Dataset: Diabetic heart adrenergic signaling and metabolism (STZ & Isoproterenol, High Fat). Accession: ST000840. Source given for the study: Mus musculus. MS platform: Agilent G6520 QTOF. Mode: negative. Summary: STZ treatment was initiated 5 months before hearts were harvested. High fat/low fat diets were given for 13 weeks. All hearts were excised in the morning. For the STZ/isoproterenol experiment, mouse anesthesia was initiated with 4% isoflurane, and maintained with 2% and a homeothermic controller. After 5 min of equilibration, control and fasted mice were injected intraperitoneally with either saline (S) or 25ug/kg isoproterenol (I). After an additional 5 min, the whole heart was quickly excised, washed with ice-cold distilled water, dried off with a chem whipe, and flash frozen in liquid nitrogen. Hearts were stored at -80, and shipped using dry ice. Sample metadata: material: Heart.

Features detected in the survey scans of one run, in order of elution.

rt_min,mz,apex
15.69,488.280,8.7e2
15.69,174.060,8.5e2
15.69,476.334,8.1e2
15.69,199.803,6.1e2
15.69,365.227,6.0e2
15.71,306.081,7.9e2
15.71,448.273,6.9e2
15.72,517.283,6.3e2
15.72,409.282,5.6e2
15.74,120.039,7.2e2
15.74,491.280,6.9e2
15.76,263.005,8.2e2
15.76,419.272,6.2e2
15.77,421.226,7.8e2
15.77,255.822,7.5e2
15.77,352.858,5.9e2
15.79,504.297,6.9e2
15.79,529.283,6.7e2
15.79,470.256,6.5e2
15.79,465.250,6.4e2
15.81,293.892,8.2e2
15.81,591.341,6.7e2
15.82,250.979,6.7e2
15.82,242.962,5.7e2
15.84,450.302,8.5e2
15.84,311.908,6.8e2
15.84,132.867,6.2e2
15.86,475.297,6.7e2
15.87,517.288,7.6e2
15.87,591.334,5.7e2
15.87,314.906,5.7e2
15.89,327.019,1.1e3
15.89,176.044,9.2e2
15.89,347.090,6.4e2
15.89,208.070,5.7e2
15.90,1017.961,8.1e2
15.90,174.058,7.5e2
15.90,188.940,6.0e2
15.92,473.284,1.1e3
15.92,459.308,9.1e2
15.92,294.891,8.4e2
15.92,199.806,7.4e2
15.92,361.193,6.0e2
15.94,938.999,1.1e3
15.94,270.898,6.7e2
15.94,365.225,5.9e2
15.95,617.346,7.1e2
15.97,441.136,8.7e2
15.97,513.301,7.0e2
15.97,470.262,6.5e2
15.99,416.274,9.9e2
15.99,257.822,6.8e2
15.99,197.903,6.8e2
15.99,346.879,5.8e2
16.00,464.272,6.5e2
16.02,637.342,5.6e2
16.04,116.930,8.2e2
16.05,141.016,8.4e2
16.05,339.036,8.4e2
16.05,529.292,6.6e2
16.07,488.288,1.3e3
16.07,156.945,1.1e3
16.07,274.881,1.1e3
16.07,530.317,7.2e2
16.07,250.984,6.7e2
16.09,278.154,7.0e2
16.10,257.817,9.8e2
16.10,257.928,9.4e2
16.10,364.239,7.0e2
16.10,517.280,6.8e2
16.12,617.343,8.3e2
16.14,289.909,1.1e3
16.14,233.059,9.0e2
16.14,490.290,7.2e2
16.15,294.889,8.6e2
16.15,475.302,8.5e2
16.15,347.212,6.1e2
16.17,450.310,8.3e2
16.20,263.008,7.3e2
16.20,249.040,7.0e2
16.22,488.283,1.0e3
16.22,164.837,6.4e2
16.22,396.865,6.0e2
16.24,450.315,9.2e2
16.24,505.274,8.3e2
16.25,257.821,9.2e2
16.25,491.270,8.7e2
16.25,327.026,6.9e2
16.27,260.918,6.3e2
16.27,141.017,6.3e2
16.29,259.921,7.7e2
16.30,473.285,1.2e3
16.30,441.137,9.5e2
16.30,530.319,8.4e2
16.30,444.240,7.4e2
16.30,347.089,5.9e2
16.32,619.344,6.4e2
16.32,311.907,6.4e2
16.32,177.034,5.8e2
16.34,476.329,9.4e2
16.34,470.257,6.3e2
16.35,339.037,8.5e2
16.35,515.286,8.5e2
16.37,263.004,7.7e2
16.39,299.821,9.5e2
16.39,195.033,7.2e2
16.42,116.959,1.1e3
16.42,257.926,1.0e3
16.42,146.027,5.8e2
16.44,249.038,8.0e2
16.44,475.291,7.9e2
16.44,607.383,7.0e2
16.44,517.274,5.7e2
16.47,188.940,7.0e2
16.49,352.858,7.1e2
16.50,488.285,1.2e3
16.50,290.905,7.6e2
16.50,364.238,7.4e2
16.50,141.017,7.1e2
16.50,513.295,6.8e2
16.50,120.037,6.8e2
16.50,405.158,5.9e2
16.52,462.276,1.2e3
16.52,209.933,1.1e3
16.52,276.050,5.9e2
16.53,673.364,8.2e2
16.53,250.981,5.9e2
16.53,116.072,5.8e2
16.55,473.285,1.0e3
16.55,212.932,6.5e2
16.55,259.925,6.4e2
16.57,297.824,1.2e3
16.57,257.822,7.8e2
16.57,515.282,7.3e2
16.57,448.275,7.2e2
16.57,294.893,6.7e2
16.57,221.843,6.3e2
16.58,321.195,7.1e2
16.60,635.357,1.2e3
16.60,255.822,8.7e2
16.60,263.008,6.7e2
16.60,671.337,5.8e2
16.60,365.889,5.6e2
16.62,441.134,6.5e2
16.63,473.279,1.1e3
16.63,444.244,8.4e2
16.63,505.275,7.8e2
16.63,565.319,5.7e2
16.63,421.229,5.6e2
16.65,275.105,6.2e2
16.67,311.908,1.0e3
16.67,174.059,7.9e2
16.67,314.907,7.2e2
16.67,465.249,5.9e2
16.68,327.021,1.0e3
16.68,391.248,6.8e2
16.68,270.905,6.4e2
16.68,199.804,5.8e2
16.68,93.035,5.7e2
16.70,490.299,6.9e2
16.70,132.869,6.4e2
16.72,828.986,1.3e3
16.72,476.335,1.2e3
16.72,1010.003,6.5e2
16.72,347.093,6.0e2
16.73,274.054,1.1e3
16.75,475.292,7.0e2
16.75,529.284,6.4e2
16.77,174.956,1.3e3
16.77,289.911,1.2e3
16.77,504.303,7.2e2
16.77,278.154,7.0e2
16.78,235.923,7.4e2
16.78,515.285,7.2e2
16.82,462.269,1.0e3
16.85,530.320,8.4e2
16.85,477.271,6.7e2
16.85,128.035,6.0e2
16.85,318.148,5.6e2
16.87,259.918,7.5e2
16.88,290.908,7.7e2
16.88,250.978,6.6e2
16.88,132.990,5.9e2
16.90,209.935,1.1e3
16.90,270.902,9.0e2
16.90,327.022,8.8e2
16.90,404.233,6.9e2
16.90,188.938,6.8e2
16.90,613.899,5.9e2
16.92,423.274,9.1e2
16.92,221.842,8.0e2
16.92,505.283,7.5e2
16.92,365.888,6.0e2
16.93,293.892,1.1e3
16.93,416.271,1.0e3
16.93,450.310,7.8e2
16.93,409.282,5.7e2
16.95,673.356,5.8e2
16.97,462.276,1.1e3
17.00,155.947,1.1e3
